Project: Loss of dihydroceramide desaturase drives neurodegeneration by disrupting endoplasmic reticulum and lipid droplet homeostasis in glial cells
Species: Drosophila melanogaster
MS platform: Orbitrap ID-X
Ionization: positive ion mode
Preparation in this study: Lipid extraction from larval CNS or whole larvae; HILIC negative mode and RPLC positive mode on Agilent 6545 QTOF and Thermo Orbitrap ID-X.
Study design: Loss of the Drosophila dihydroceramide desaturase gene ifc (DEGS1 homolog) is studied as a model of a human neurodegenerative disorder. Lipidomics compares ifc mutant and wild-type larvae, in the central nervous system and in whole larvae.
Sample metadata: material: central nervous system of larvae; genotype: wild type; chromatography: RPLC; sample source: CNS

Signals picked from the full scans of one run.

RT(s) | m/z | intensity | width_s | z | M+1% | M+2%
15 | 638.809 | 5.7e4 | 2 | - | - | -
15 | 249.207 | 5.6e4 | 10 | - | - | -
15 | 460.270 | 5.2e4 | 14 | 1 | 25 | -
15 | 448.291 | 5.2e4 | 9 | - | - | -
15 | 304.300 | 4.4e4 | 62 | - | - | -
15 | 209.165 | 4.1e4 | 11 | - | - | -
15 | 462.845 | 4.0e4 | 3 | - | - | -
15 | 632.792 | 3.9e4 | 15 | - | - | -
15 | 456.828 | 3.7e4 | 2 | - | - | -
15 | 371.316 | 3.5e4 | 4 | - | - | -
15 | 415.212 | 3.5e4 | 5 | - | - | -
15 | 221.176 | 3.3e4 | 10 | - | - | -
15 | 303.254 | 3.1e4 | 10 | - | - | -
15 | 239.187 | 2.7e4 | 10 | - | - | -
15 | 205.134 | 2.5e4 | 9 | - | - | -
15 | 654.774 | 2.5e4 | 4 | - | - | -
16 | 770.809 | 1.8e5 | 6 | - | - | -
16 | 924.791 | 1.5e5 | 16 | 1 | 8 | -
16 | 946.773 | 1.2e5 | 6 | - | - | -
16 | 616.827 | 1.1e5 | 4 | - | - | -
16 | 792.791 | 9.4e4 | 4 | - | - | -
16 | 1100.754 | 8.5e4 | 31 | - | - | -
16 | 968.754 | 7.6e4 | 4 | - | - | -
16 | 1122.736 | 7.0e4 | 6 | - | - | -
16 | 1144.718 | 4.9e4 | 5 | - | - | -
16 | 814.773 | 4.6e4 | 2 | - | - | -
16 | 808.756 | 3.9e4 | 12 | - | - | -
16 | 984.721 | 3.5e4 | 12 | - | - | -
16 | 449.811 | 3.3e4 | 12 | - | - | -
16 | 1166.700 | 3.2e4 | 3 | - | - | -
16 | 625.775 | 3.1e4 | 5 | - | - | -
16 | 423.857 | 3.0e4 | 12 | 2 | 55 | -
16 | 226.180 | 2.6e4 | 4 | - | - | -
16 | 376.893 | 2.6e4 | 30 | - | - | -
16 | 462.967 | 1.2e5 | 5 | 1 | 14 | -
16 | 405.847 | 9.5e4 | 61 | - | - | -
16 | 427.829 | 6.6e4 | 16 | - | - | -
16 | 271.917 | 6.3e4 | 26 | - | - | -
16 | 603.793 | 5.3e4 | 59 | - | - | -
16 | 1276.718 | 4.4e4 | 5 | - | - | -
16 | 1298.700 | 4.4e4 | 5 | - | - | -
16 | 448.915 | 4.3e4 | 8 | - | - | -
16 | 420.920 | 4.3e4 | 9 | - | - | -
16 | 349.998 | 3.7e4 | 6 | - | - | -
16 | 597.796 | 3.7e4 | 3 | - | - | -
16 | 554.765 | 3.2e4 | 2 | - | - | -
16 | 289.940 | 3.0e4 | 3 | - | - | -
16 | 307.951 | 2.6e4 | 4 | - | - | -
17 | 902.809 | 1.2e5 | 31 | 1 | 9 | -
17 | 210.196 | 1.2e5 | 8 | 1 | 14 | -
17 | 1078.772 | 6.8e4 | 31 | - | - | -
18 | 880.827 | 8.3e4 | 59 | - | - | -
18 | 969.849 | 5.3e4 | 11 | - | - | -
18 | 962.739 | 3.9e4 | 30 | - | - | -
18 | 1138.702 | 3.3e4 | 16 | - | - | -
18 | 222.160 | 2.7e4 | 8 | - | - | -
18 | 275.223 | 2.6e4 | 9 | - | - | -
18 | 250.191 | 2.6e4 | 10 | - | - | -
18 | 1321.776 | 3.1e4 | 11 | - | - | -
19 | 397.993 | 1.1e5 | 15 | - | - | -
19 | 947.867 | 8.3e4 | 15 | 1 | 12 | -
19 | 771.903 | 7.8e4 | 12 | - | - | -
19 | 222.029 | 6.2e4 | 29 | - | - | -
19 | 786.774 | 5.9e4 | 30 | - | - | -
19 | 925.885 | 5.8e4 | 15 | - | - | -
19 | 408.893 | 4.6e4 | 31 | - | - | -
19 | 1145.812 | 4.3e4 | 12 | - | - | -
19 | 290.259 | 3.5e4 | 7 | - | - | -
19 | 1101.848 | 3.1e4 | 28 | - | - | -
19 | 794.979 | 3.0e4 | 6 | - | - | -
19 | 225.160 | 2.5e4 | 6 | - | - | -
19 | 412.864 | 1.6e5 | 30 | - | - | -
19 | 198.953 | 6.0e4 | 31 | - | - | -
19 | 1123.830 | 5.4e4 | 15 | - | - | -
19 | 281.270 | 5.1e4 | 10 | - | - | -
19 | 212.212 | 3.3e4 | 9 | - | - | -
19 | 1299.794 | 3.2e4 | 15 | - | - | -
19 | 918.775 | 3.0e4 | 29 | - | - | -
19 | 970.943 | 2.7e4 | 6 | - | - | -
20 | 279.254 | 1.8e5 | 9 | 1 | 18 | -
20 | 390.882 | 1.7e5 | 30 | - | - | -
20 | 749.921 | 8.3e4 | 15 | - | - | -
20 | 260.212 | 7.3e4 | 9 | 1 | 15 | -
20 | 295.127 | 3.5e4 | 4 | - | - | -
20 | 280.238 | 3.2e4 | 9 | - | - | -
20 | 236.212 | 1.8e5 | 9 | 1 | 16 | -
20 | 277.239 | 8.4e4 | 10 | 1 | 23 | -
20 | 573.957 | 7.6e4 | 28 | - | - | -
20 | 742.811 | 6.7e4 | 30 | - | - | -
20 | 234.196 | 6.1e4 | 9 | - | - | -
20 | 293.129 | 4.7e4 | 5 | - | - | -
20 | 252.207 | 4.2e4 | 10 | - | - | -
20 | 288.243 | 3.8e4 | 8 | - | - | -
20 | 287.200 | 4.7e4 | 6 | 1 | 15 | -
22 | 578.873 | 3.6e4 | 51 | - | - | -
22 | 764.792 | 8.8e4 | 30 | - | - | -
23 | 255.945 | 1.7e5 | 30 | - | - | -
23 | 588.828 | 1.3e5 | 30 | - | - | -
24 | 566.846 | 1.8e5 | 29 | - | - | -
24 | 277.927 | 3.8e4 | 30 | - | - | -
